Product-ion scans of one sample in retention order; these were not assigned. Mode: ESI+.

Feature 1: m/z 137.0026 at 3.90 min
72.946:0.07 / 77.988:0.31 / 78.012:0.05
78.985:0.07 / 84.917:0.10 / 86.005:0.43
86.899:0.06 / 86.992:0.72 / 87.019:0.07
88.988:0.09 / 95.010:0.95 / 95.997:1.00
96.993:0.09 / 103.996:0.12 / 104.013:0.53
116.007:0.05 / 118.949:0.15 / 125.011:0.09

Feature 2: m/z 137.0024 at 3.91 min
76.994:0.06 / 77.915:0.06 / 77.986:0.23
78.994:0.09 / 79.017:0.05 / 86.004:0.79
86.992:0.78 / 95.008:1.00 / 96.001:0.26
97.006:0.14 / 104.013:0.49 / 106.947:0.05
108.012:0.13 / 116.991:0.06 / 118.948:0.05

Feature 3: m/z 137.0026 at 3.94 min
77.915:0.12 / 77.986:0.67 / 79.019:0.10
86.993:0.77 / 87.922:0.10 / 95.008:0.79
95.100:0.15 / 95.999:1.00 / 99.005:0.17
100.972:0.04 / 102.955:0.10 / 104.013:0.61
107.003:0.09 / 108.009:0.20 / 109.125:0.06
116.007:0.41 / 120.962:0.08

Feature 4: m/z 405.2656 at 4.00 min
95.018:0.04 / 218.095:0.03 / 246.093:0.08
274.089:0.08 / 302.078:0.07 / 304.102:0.09
317.070:0.11 / 318.082:0.08 / 327.273:0.04
330.076:0.06 / 332.094:1.00 / 333.102:0.08
405.265:0.36

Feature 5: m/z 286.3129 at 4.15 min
107.916:0.08 / 136.974:0.12 / 141.005:0.08
198.039:0.10 / 223.902:0.04 / 284.698:0.06
286.311:1.00

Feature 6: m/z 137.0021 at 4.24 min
76.994:0.22 / 77.972:0.13 / 77.988:0.42
86.004:0.43 / 86.992:0.93 / 87.027:0.05
87.075:0.04 / 95.009:1.00 / 95.946:0.18
96.000:0.55 / 97.004:0.11 / 100.946:0.11
104.013:0.20 / 105.001:0.09 / 116.005:0.21

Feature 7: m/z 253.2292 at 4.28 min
71.059:0.08 / 72.063:0.08 / 96.893:0.06
137.928:0.06 / 141.923:0.05 / 156.071:0.06
158.944:0.06 / 162.972:0.07 / 167.027:0.06
174.911:0.07 / 182.176:0.07 / 188.933:0.14
190.927:0.08 / 192.924:0.13 / 195.884:0.06
196.196:0.07 / 203.888:0.05 / 253.228:1.00

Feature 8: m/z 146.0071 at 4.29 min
70.958:0.19 / 72.940:0.20 / 72.957:0.15
86.984:0.19 / 90.949:0.18 / 95.010:0.91
95.996:0.19 / 97.028:0.10 / 101.941:0.25
104.016:1.00 / 108.980:0.29 / 113.967:0.20
116.966:0.34 / 117.907:0.23 / 124.989:0.28
136.923:0.17

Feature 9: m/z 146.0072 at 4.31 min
77.990:0.29 / 86.976:0.17 / 86.988:0.19
89.946:0.08 / 94.987:0.15 / 95.009:1.00
104.015:0.51 / 104.998:0.18 / 105.899:0.11
108.956:0.16 / 118.926:0.15 / 134.918:0.29
135.919:0.15 / 136.920:0.13 / 137.928:0.41

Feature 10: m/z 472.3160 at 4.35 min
109.102:0.23 / 193.102:0.36 / 195.076:0.21
197.096:0.82 / 211.114:0.24 / 221.097:0.91
239.107:0.29 / 247.109:0.38 / 272.118:0.28
273.127:0.36 / 287.140:0.29 / 335.199:0.23
357.222:0.42 / 360.241:0.17 / 375.244:0.18
419.262:0.48 / 437.273:0.29 / 472.316:1.00

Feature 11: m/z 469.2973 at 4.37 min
81.066:0.28 / 173.093:0.32 / 187.073:0.28
197.097:0.60 / 205.101:0.29 / 221.097:0.60
239.108:0.72 / 245.142:0.30 / 271.111:0.27
273.127:0.65 / 275.141:0.26 / 303.178:0.28
335.201:0.33 / 357.226:0.54 / 375.226:0.32
401.248:0.46 / 419.252:0.42 / 469.299:1.00

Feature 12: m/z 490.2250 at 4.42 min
274.084:0.04 / 302.082:0.04 / 304.097:0.07
317.068:0.06 / 318.077:0.03 / 332.092:1.00
333.093:0.15 / 490.223:0.13

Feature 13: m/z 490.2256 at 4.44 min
274.082:0.05 / 304.098:0.06 / 317.066:0.06
332.092:1.00 / 333.095:0.16 / 490.222:0.11

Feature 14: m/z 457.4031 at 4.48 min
95.085:0.05 / 110.060:0.06 / 128.071:0.10
183.175:0.04 / 240.199:0.07 / 240.233:1.00
241.202:0.04 / 241.237:0.14 / 345.276:0.07
457.402:0.48

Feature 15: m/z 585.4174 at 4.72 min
81.070:0.16 / 93.070:0.18 / 95.085:0.25
105.070:0.33 / 119.086:0.15 / 121.102:0.45
133.102:0.42 / 135.118:0.59 / 147.117:0.49
149.133:0.60 / 161.133:0.21 / 175.148:0.22
189.165:0.14 / 215.180:0.54 / 257.189:0.23
275.201:1.00 / 276.206:0.14 / 293.213:0.37

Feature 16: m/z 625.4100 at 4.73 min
315.196:0.02 / 316.196:0.01 / 333.204:0.13
334.210:0.02 / 625.410:1.00

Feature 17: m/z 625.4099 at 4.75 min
133.023:0.01 / 147.117:0.01 / 150.055:0.01
234.119:0.01 / 283.260:0.03 / 315.189:0.03
333.206:0.14 / 334.208:0.04 / 353.794:0.01
384.271:0.01 / 393.006:0.01 / 437.322:0.01
452.017:0.01 / 527.150:0.02 / 556.182:0.01
568.957:0.01 / 579.362:0.01 / 625.409:1.00

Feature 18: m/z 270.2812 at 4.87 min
126.997:0.06 / 128.951:0.05 / 133.003:0.21
152.944:0.15 / 190.001:0.05 / 252.254:0.06
270.279:1.00

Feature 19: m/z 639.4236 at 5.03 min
81.070:0.02 / 95.087:0.01 / 146.917:0.02
147.117:0.02 / 155.032:0.02 / 196.149:0.01
210.195:0.01 / 283.263:0.02 / 294.907:0.01
315.185:0.02 / 317.945:0.02 / 329.204:0.05
333.150:0.01 / 333.206:0.19 / 334.200:0.03
414.142:0.02 / 622.975:0.02 / 639.425:1.00

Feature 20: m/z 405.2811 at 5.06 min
71.083:0.04 / 169.101:0.03 / 173.098:0.15
193.103:0.04 / 197.099:0.04 / 211.111:0.05
223.115:0.15 / 224.115:0.06 / 225.128:0.03
235.111:0.06 / 236.121:0.04 / 249.128:0.09
263.139:0.04 / 291.178:0.03 / 305.197:0.04
307.213:0.03 / 390.254:0.10 / 405.281:1.00

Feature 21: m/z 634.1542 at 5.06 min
91.058:0.02 / 119.059:0.01 / 139.029:0.02
149.138:0.01 / 229.042:0.03 / 236.064:0.02
274.089:0.02 / 285.022:0.01 / 287.010:0.01
294.178:0.02 / 299.066:0.02 / 353.154:0.02
357.071:0.03 / 393.357:0.01 / 515.399:0.02
594.201:0.02 / 632.202:0.02 / 634.155:1.00

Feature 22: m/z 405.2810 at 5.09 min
81.069:0.12 / 140.057:0.14 / 145.098:0.14
179.090:0.17 / 194.113:0.14 / 197.098:0.12
211.112:0.30 / 217.092:0.12 / 223.109:0.18
260.114:0.16 / 271.212:0.15 / 277.194:0.12
336.246:0.17 / 345.906:0.21 / 388.178:0.12
390.263:0.45 / 391.261:0.22 / 405.281:1.00

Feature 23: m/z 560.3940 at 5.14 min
135.112:0.02 / 147.115:0.01 / 162.131:0.03
163.114:0.03 / 181.121:0.01 / 190.125:0.03
209.121:0.01 / 236.128:0.03 / 254.141:0.02
255.146:0.01 / 276.126:0.03 / 388.245:0.07
389.259:0.02 / 448.268:0.07 / 481.107:0.01
500.372:0.10 / 501.380:0.02 / 560.393:1.00

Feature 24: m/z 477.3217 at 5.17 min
112.014:0.02 / 135.042:0.02 / 144.004:0.02
153.054:0.02 / 154.054:0.03 / 155.071:0.02
158.091:0.03 / 170.962:0.02 / 171.067:0.04
174.964:0.02 / 259.904:0.02 / 311.228:0.03
320.973:0.02 / 365.195:0.14 / 391.195:0.04
399.205:0.02 / 417.298:0.03 / 477.322:1.00

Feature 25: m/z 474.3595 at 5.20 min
148.123:0.09 / 153.069:0.08 / 172.958:0.15
179.957:0.10 / 249.069:0.20 / 250.072:0.09
305.126:0.27 / 306.098:0.08 / 306.139:0.12
324.186:0.11 / 361.195:0.35 / 362.066:0.09
362.208:0.07 / 363.207:0.10 / 397.191:0.08
414.267:0.18 / 418.257:0.26 / 474.355:1.00

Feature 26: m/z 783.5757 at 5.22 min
189.015:0.04 / 281.176:0.04 / 301.143:0.07
391.279:0.06 / 392.289:0.11 / 393.299:1.00
394.301:0.17 / 413.266:0.65 / 414.272:0.19

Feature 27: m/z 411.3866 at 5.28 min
81.068:0.10 / 96.083:0.08 / 109.101:1.00
127.114:0.08 / 128.980:0.07 / 132.986:0.08
138.907:0.08 / 193.007:0.10 / 222.195:0.06
271.124:0.05 / 290.233:0.09 / 298.228:0.04
300.257:0.12 / 305.187:0.07 / 371.156:0.05
387.992:0.08

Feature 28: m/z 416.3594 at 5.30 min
79.020:1.00 / 80.024:0.10 / 83.085:0.08
95.081:0.06 / 97.065:0.06 / 100.075:0.09
111.121:0.05 / 114.092:0.07 / 119.085:0.08
128.108:0.07 / 135.119:0.10 / 142.121:0.05
163.151:0.08 / 254.247:0.05 / 303.306:0.14
321.318:0.13 / 338.342:0.79 / 339.350:0.08

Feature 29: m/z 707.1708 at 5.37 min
225.056:0.02 / 227.041:0.01 / 236.151:0.01
283.042:0.01 / 286.013:0.02 / 287.004:0.02
300.021:0.01 / 302.058:0.01 / 325.259:0.01
357.069:0.01 / 359.069:0.01 / 360.010:0.01
361.038:0.01 / 371.101:0.01 / 371.162:0.02
406.849:0.01 / 431.093:0.02 / 707.173:1.00

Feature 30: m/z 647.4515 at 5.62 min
87.043:0.02 / 305.138:0.02 / 310.974:0.02
311.069:0.04 / 319.905:0.02 / 423.151:0.02
423.201:0.04 / 430.872:0.02 / 476.183:0.02
508.583:0.02 / 517.315:0.02 / 518.323:0.03
535.331:0.10 / 536.334:0.02 / 587.485:0.02
588.546:0.03 / 612.151:0.02 / 647.451:1.00

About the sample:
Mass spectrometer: Maxis II HD Bruker q-TOF
Study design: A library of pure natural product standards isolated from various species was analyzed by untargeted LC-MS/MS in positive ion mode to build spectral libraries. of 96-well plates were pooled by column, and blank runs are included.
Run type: standard
Title: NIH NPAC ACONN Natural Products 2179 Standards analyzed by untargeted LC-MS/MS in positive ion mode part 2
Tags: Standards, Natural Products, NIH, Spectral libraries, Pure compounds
